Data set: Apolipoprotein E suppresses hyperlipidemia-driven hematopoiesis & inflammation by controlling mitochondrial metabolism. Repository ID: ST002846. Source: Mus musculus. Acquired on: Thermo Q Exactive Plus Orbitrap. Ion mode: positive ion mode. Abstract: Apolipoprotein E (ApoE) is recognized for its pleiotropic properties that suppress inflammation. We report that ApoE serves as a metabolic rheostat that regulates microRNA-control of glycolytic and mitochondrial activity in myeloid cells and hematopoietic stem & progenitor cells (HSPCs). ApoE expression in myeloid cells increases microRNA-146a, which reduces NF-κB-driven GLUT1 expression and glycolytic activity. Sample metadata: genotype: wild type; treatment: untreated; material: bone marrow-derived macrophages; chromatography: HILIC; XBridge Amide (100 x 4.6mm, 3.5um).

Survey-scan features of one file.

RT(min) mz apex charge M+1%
8.70 222.0048 5.7e5 - -
8.73 776.9879 1.4e6 - -
8.73 244.0531 7.7e5 - -
8.73 138.9064 6.1e5 - -
8.73 189.0301 5.1e5 - -
8.73 163.9542 4.2e5 - -
8.73 316.9819 4.1e5 - -
8.73 393.9471 3.8e5 - -
8.73 132.9870 3.6e5 - -
8.75 309.9473 1.5e6 - -
8.75 384.9152 1.4e6 - -
8.75 381.0117 1.3e6 - -
8.75 304.9091 1.3e6 - -
8.75 227.9442 1.2e6 - -
8.75 463.0145 1.0e6 - -
8.75 466.9182 1.0e6 - -
8.75 473.9527 1.0e6 - -
8.75 391.9501 9.8e5 - -
8.75 548.9216 9.7e5 - -
8.75 104.9969 9.5e5 - -
8.75 555.9554 8.9e5 - -
8.75 336.9852 8.7e5 - -
8.75 386.9121 8.5e5 - -
8.75 176.0658 8.1e5 - -
8.75 187.0067 8.1e5 - -
8.75 172.9797 7.4e5 - -
8.75 326.0558 7.4e5 - -
8.75 630.9232 7.1e5 - -
8.75 545.0181 6.3e5 - -
8.75 335.9874 6.2e5 - -
8.75 500.9910 5.9e5 - -
8.75 311.9442 5.5e5 - -
8.75 637.9580 5.3e5 - -
8.75 550.9198 5.2e5 - -
8.75 719.9612 4.9e5 - -
8.75 176.0295 4.5e5 - -
8.75 90.9766 3.9e5 - -
8.75 408.0586 3.8e5 - -
8.75 268.9488 3.8e5 - -
8.75 632.9201 3.7e5 - -
8.75 344.9841 3.7e5 - -
8.75 581.9996 3.2e5 - -
8.75 271.9728 3.1e5 - -
8.75 562.9902 3.0e5 - -
8.75 356.9698 1.9e5 - -
8.78 418.9885 8.5e5 - -
8.78 663.0056 7.2e5 - -
8.78 831.9940 6.5e5 - -
8.78 432.9794 6.0e5 - -
8.78 781.4875 6.0e5 - -
8.78 582.9945 4.0e5 - -
8.78 664.9962 3.8e5 - -
8.78 186.9665 3.5e5 - -
8.78 258.0693 2.6e5 - -
8.78 166.0168 2.6e5 - -
8.78 133.9824 2.4e5 - -
8.78 324.0396 1.8e5 - -
8.81 398.9848 3.3e5 - -
8.84 334.9952 8.6e5 - -
8.84 699.4850 4.9e5 - -
8.84 480.9885 3.8e5 - -
8.84 104.9857 3.1e5 - -
8.84 617.4813 2.9e5 - -
8.86 499.0012 7.0e5 - -
8.86 581.0027 6.9e5 - -
8.86 64.0215 6.6e5 - -
8.86 863.4902 2.6e5 - -
8.89 793.5110 1.5e6 1 28
8.89 584.0280 1.4e6 - -
8.89 122.0811 1.3e6 - -
8.89 711.5087 1.1e6 2 51
8.89 215.0401 1.0e6 - -
8.89 748.0331 9.8e5 - -
8.89 670.5077 9.7e5 2 47
8.89 629.5052 9.5e5 - -
8.89 830.0362 7.9e5 - -
8.89 827.0109 6.1e5 - -
8.89 626.9867 5.8e5 - -
8.89 146.0255 4.2e5 - -
8.89 187.0882 4.0e5 - -
8.89 658.4826 3.0e5 - -
8.89 499.9949 2.4e5 - -
8.89 644.9926 2.1e5 - -
8.92 752.5091 1.4e6 2 47
8.92 834.5124 1.2e6 2 53
8.92 666.0303 9.0e5 - -
8.92 875.5134 8.4e5 - -
8.92 186.9796 6.0e5 - -
8.92 160.0343 5.5e5 - -
8.92 187.0110 4.1e5 - -
8.92 269.1588 3.4e5 - -
8.92 746.9985 3.0e5 - -
8.92 64.0130 2.0e5 - -
8.92 351.2408 1.7e5 - -
8.92 64.0018 1.4e5 - -
8.92 62.4863 1.3e5 - -
8.94 205.0682 1.7e6 - -
8.94 186.9838 1.3e6 - -
8.94 351.0749 2.1e5 - -
8.94 631.5177 1.5e5 - -
9.00 63.9970 5.2e5 - -
9.00 104.9525 4.3e5 - -
9.03 749.9903 8.0e5 - -
9.03 186.9012 5.9e5 - -
9.03 164.0292 2.3e5 - -
9.06 119.0579 3.8e5 - -
9.08 285.0557 1.3e6 - -
9.08 187.0906 4.8e5 - -
9.08 229.1408 4.8e5 - -
9.08 268.9452 4.7e5 - -
9.08 207.1593 1.8e5 - -
9.08 350.9232 1.4e5 - -
9.11 203.0527 7.1e5 - -
9.11 680.5165 5.1e5 - -
9.11 105.0044 3.9e5 - -
9.11 268.9663 3.2e5 - -
9.11 187.2625 3.0e5 - -
9.11 268.5348 2.4e5 - -
9.11 105.1047 2.1e5 - -
9.11 84.6667 1.6e5 - -
9.14 789.9907 1.6e6 - -
9.14 830.9924 1.4e6 - -
9.14 667.9884 6.1e5 - -
9.14 596.9597 5.0e5 - -
9.14 268.9703 4.9e5 - -
9.14 104.9834 2.7e5 - -
9.14 350.9598 2.1e5 - -
9.14 269.0382 1.9e5 - -
9.16 225.0344 1.4e6 - -
9.16 128.0681 1.2e6 - -
9.16 186.9268 2.1e5 - -
9.16 185.8087 1.6e5 - -
9.19 106.0863 4.5e5 - -
9.19 146.0812 2.4e5 - -
9.19 64.0026 1.5e5 - -
9.22 762.5182 5.7e5 - -
9.22 764.0230 4.1e5 - -
9.22 84.6678 2.2e5 - -
9.22 79.9996 2.1e5 - -
9.25 146.0126 5.7e5 - -
9.25 63.9974 4.8e5 - -
9.25 123.0027 3.2e5 - -
9.27 682.0196 4.6e5 - -
9.30 65.0130 1.0e6 - -
9.30 105.0544 2.3e5 - -
9.30 105.0819 2.2e5 - -
9.33 106.9965 1.4e6 - -
9.33 269.0179 1.2e6 - -
9.33 667.4878 9.6e5 - -
9.33 351.0300 5.5e5 - -
9.33 64.0222 4.9e5 - -
9.33 433.0437 4.4e5 - -
9.33 679.0710 4.3e5 - -
9.33 166.0169 2.2e5 - -
9.33 731.9934 2.1e5 - -
9.33 70.8891 1.7e5 - -
9.33 93.7787 1.5e5 - -
9.35 844.5202 8.5e5 - -
9.35 556.9945 2.2e5 - -
9.35 105.0064 2.2e5 - -
9.38 885.5213 3.7e5 - -
9.38 251.0326 2.3e5 - -
9.41 106.0393 1.2e6 - -
9.41 105.0474 3.4e5 - -
9.44 708.9892 6.2e5 - -
9.44 709.4890 2.7e5 - -
9.46 351.0192 1.1e6 - -
9.46 409.1617 4.4e5 - -
9.46 679.0355 4.3e5 - -
9.49 64.0099 5.5e5 - -
9.49 64.0213 5.4e5 - -
9.49 64.0346 5.3e5 - -
9.49 146.9803 3.2e5 - -
9.49 350.9266 2.5e5 - -
9.52 803.0193 1.6e6 1 17
9.52 518.0154 4.8e5 - -
9.52 89.1121 2.7e5 - -
9.52 64.0695 2.5e5 - -
9.52 854.9967 2.4e5 - -
9.52 269.4598 2.2e5 - -
9.52 105.1048 1.8e5 - -
9.54 721.0169 1.4e6 - -
9.54 84.5565 1.4e6 - -
9.54 93.6681 9.2e5 - -
9.54 708.4882 9.0e5 - -
9.54 84.5550 7.6e5 - -
9.54 831.4933 6.7e5 - -
9.54 872.4939 6.3e5 2 78
9.54 93.6662 5.0e5 - -
9.54 105.0044 5.0e5 - -
9.54 392.0278 3.0e5 - -
9.54 75.5554 2.4e5 - -
9.57 597.5114 1.4e6 - -
9.57 871.9944 1.3e6 1 38
9.57 75.4437 1.1e6 - -
9.57 186.9651 7.4e5 - -
9.57 64.0103 6.9e5 - -
9.57 556.5100 6.7e5 - -
9.57 790.9910 6.1e5 - -
9.57 268.9466 6.1e5 - -
9.57 104.9802 6.0e5 - -
9.57 474.0058 5.6e5 - -
9.57 268.8345 4.7e5 - -
9.57 544.9848 3.2e5 - -
9.57 80.0005 2.1e5 - -
9.60 78.0314 7.5e5 - -
9.60 269.0220 6.3e5 - -
9.60 803.5199 5.9e5 - -
9.60 664.9969 3.2e5 - -
9.60 75.5564 2.6e5 - -
9.63 433.0352 1.1e6 - -
9.63 515.0475 8.4e5 - -
9.63 351.0366 3.1e5 - -
9.63 89.1108 2.6e5 - -
9.65 721.5176 5.7e5 - -
9.65 66.4442 2.5e5 - -
9.68 851.0028 3.8e5 - -
9.68 105.0546 2.7e5 - -
9.68 72.0808 1.5e5 - -
9.71 482.0032 6.6e5 - -
9.71 351.0301 4.6e5 - -
9.71 81.9878 4.3e5 - -
9.71 646.0064 3.8e5 - -
9.71 110.0270 3.7e5 - -
9.73 153.9908 1.5e6 - -
9.73 317.9966 1.2e6 - -
9.73 235.9941 1.2e6 - -
9.73 400.0000 8.5e5 - -
9.73 564.0060 7.8e5 - -
9.73 600.0184 5.3e5 - -
9.73 810.0040 4.7e5 - -
9.73 728.0054 4.1e5 - -
9.73 763.5030 3.7e5 - -
9.73 244.0525 2.5e5 - -
9.73 149.2512 2.1e5 - -
9.76 268.9504 5.8e5 - -
9.76 817.0303 4.5e5 - -
9.76 599.4963 3.1e5 - -
9.79 775.5283 8.9e5 - -
9.79 414.0413 8.5e5 - -
9.79 496.0446 5.0e5 - -
9.79 282.0719 2.3e5 - -
9.79 633.3334 1.6e5 - -
9.82 872.0431 1.5e6 1 22
9.82 105.0386 9.9e5 - -
9.82 310.0568 9.9e5 - -
9.82 734.5268 9.7e5 2 45
9.82 332.0387 8.7e5 - -
9.82 175.0454 8.3e5 - -
9.82 769.0007 5.8e5 - -
9.82 668.0578 5.3e5 - -
9.82 268.8347 4.8e5 - -
9.82 149.9929 3.3e5 - -
9.82 203.9775 2.8e5 - -
9.82 176.0294 2.8e5 - -
9.82 640.4972 2.7e5 - -
9.84 136.0482 1.3e6 - -
9.84 612.9833 1.1e6 - -
9.84 693.5251 1.1e6 - -
9.84 652.5243 8.9e5 - -
9.84 857.5304 8.1e5 - -
9.84 504.0532 6.7e5 - -
9.84 611.5225 5.3e5 - -
9.84 350.9661 3.5e5 - -
9.84 845.5058 2.6e5 - -
9.84 202.0664 2.6e5 - -
9.84 190.0027 2.0e5 - -
9.87 258.0435 1.3e6 - -
9.87 170.0326 1.2e6 - -
9.87 816.5291 1.1e6 - -
9.87 67.2485 9.0e5 - -
9.87 422.0498 6.4e5 - -
9.87 586.0551 5.5e5 - -
9.87 694.0269 4.2e5 - -
9.87 531.9854 4.1e5 - -
9.87 348.1002 3.2e5 - -
9.87 313.9988 3.1e5 - -
9.87 66.4449 2.6e5 - -
9.87 430.1037 2.3e5 - -
9.90 656.0466 1.1e6 - -
9.90 340.0465 1.0e6 - -
9.90 820.0517 6.9e5 - -
9.90 105.0317 4.4e5 - -
9.90 204.9676 4.4e5 - -
9.90 122.9643 2.7e5 - -
9.92 694.9853 1.0e6 - -
9.92 432.9797 9.1e5 - -
9.92 596.9601 6.3e5 - -
9.92 146.0127 6.2e5 - -
9.92 858.9900 5.5e5 - -
9.92 667.5304 5.3e5 - -
9.92 432.9647 5.1e5 - -
9.92 831.5343 4.6e5 - -
9.92 708.5305 3.8e5 - -
9.92 268.9664 3.1e5 - -
9.95 738.0491 9.0e5 - -
9.95 120.0656 7.5e5 - -
9.95 64.0219 6.2e5 - -
9.95 105.0043 5.1e5 - -
9.98 187.0452 1.1e6 - -
9.98 367.9784 5.1e5 - -
9.98 790.5324 4.4e5 - -
9.98 686.9985 4.3e5 - -
9.98 872.5362 3.2e5 - -
10.01 350.9721 5.8e5 - -
10.01 285.9759 5.2e5 - -
10.01 104.9528 4.6e5 - -
10.01 98.0577 3.2e5 - -
10.01 251.0326 3.1e5 - -
10.01 327.9603 2.4e5 - -
10.01 450.9771 2.2e5 - -
10.01 76.4792 1.6e5 - -
10.03 205.0444 2.7e5 - -
10.06 776.9885 6.4e5 - -
10.06 64.0694 2.2e5 - -
10.06 350.7585 1.9e5 - -
10.09 790.4905 8.5e5 - -
10.09 433.0290 8.1e5 - -
10.09 268.9706 5.1e5 - -
10.09 846.0250 4.2e5 - -
10.09 105.0213 1.5e5 - -
10.11 626.4860 7.8e5 - -
10.11 573.9693 2.8e5 - -
10.11 573.9919 2.6e5 - -
10.11 123.0029 2.3e5 - -
10.11 202.1804 2.1e5 - -
10.14 269.0180 1.3e6 - -
10.14 585.4848 7.5e5 - -
10.14 474.0063 7.0e5 - -
10.14 351.0302 6.3e5 - -
10.14 187.0238 6.2e5 - -
10.14 105.0048 5.3e5 - -
10.17 354.0767 1.2e6 - -
10.17 268.9748 9.3e5 - -
10.17 332.0952 9.3e5 - -
10.17 244.0789 5.6e5 - -
10.17 600.0856 5.2e5 - -
10.17 186.9735 5.0e5 - -
10.17 268.9619 3.9e5 - -
10.17 104.9533 3.9e5 - -
10.17 187.0153 3.5e5 - -
10.17 639.5141 3.1e5 - -
10.17 613.9858 1.9e5 - -
10.17 62.4864 1.9e5 - -
10.17 93.7791 1.7e5 - -
10.20 432.9733 1.3e6 - -
10.20 64.0139 1.1e6 - -
10.20 436.0802 9.8e5 - -
10.20 186.9658 6.6e5 - -
10.20 518.0825 5.7e5 - -
10.20 206.0399 5.5e5 - -
10.20 187.0883 4.8e5 - -
10.20 108.2497 4.2e5 - -
10.20 350.9663 3.5e5 - -
10.20 292.0202 3.0e5 - -
10.20 820.9699 2.6e5 - -
10.22 432.9797 9.1e5 - -
10.22 146.0139 6.6e5 - -
10.22 449.9820 3.8e5 - -
10.22 210.0171 2.8e5 - -
10.25 790.0398 3.3e5 - -
10.28 462.0311 1.3e6 - -
10.28 694.0226 1.2e6 - -
10.28 544.0344 9.1e5 - -
10.28 626.0359 8.3e5 - -
10.28 229.0251 8.3e5 - -
10.28 858.0279 5.3e5 - -
10.28 708.0383 5.3e5 - -
10.28 105.0318 4.7e5 - -
10.28 351.2429 2.6e5 - -
10.28 104.9627 1.9e5 - -
10.30 776.0257 1.1e6 - -
10.30 380.0280 1.0e6 - -
10.30 768.5191 5.3e5 - -
10.30 686.5178 4.5e5 - -
10.30 850.5216 3.6e5 - -
10.30 406.1319 2.1e5 - -
10.33 104.9801 4.9e5 - -
10.33 64.0102 4.6e5 - -
10.33 187.0269 4.5e5 - -
10.33 269.0262 3.5e5 - -
10.33 809.5214 3.3e5 - -
10.33 187.2628 2.1e5 - -
10.36 186.9665 5.7e5 - -
10.36 269.1597 4.8e5 - -
10.36 269.0522 4.8e5 - -
10.36 645.5163 3.1e5 - -
10.36 64.0695 1.8e5 - -
10.39 378.0688 7.3e5 - -
10.39 191.0293 4.0e5 - -
10.39 295.0146 3.8e5 - -
10.39 171.1492 2.2e5 - -
10.41 751.0102 6.0e5 - -
10.41 365.1042 2.8e5 - -
10.41 874.0150 2.4e5 - -
10.41 368.9732 2.4e5 - -
10.41 149.2513 1.6e5 - -
10.44 640.0332 1.7e6 2 43
10.44 804.0391 1.6e6 1 20
10.44 763.0347 1.3e6 2 69
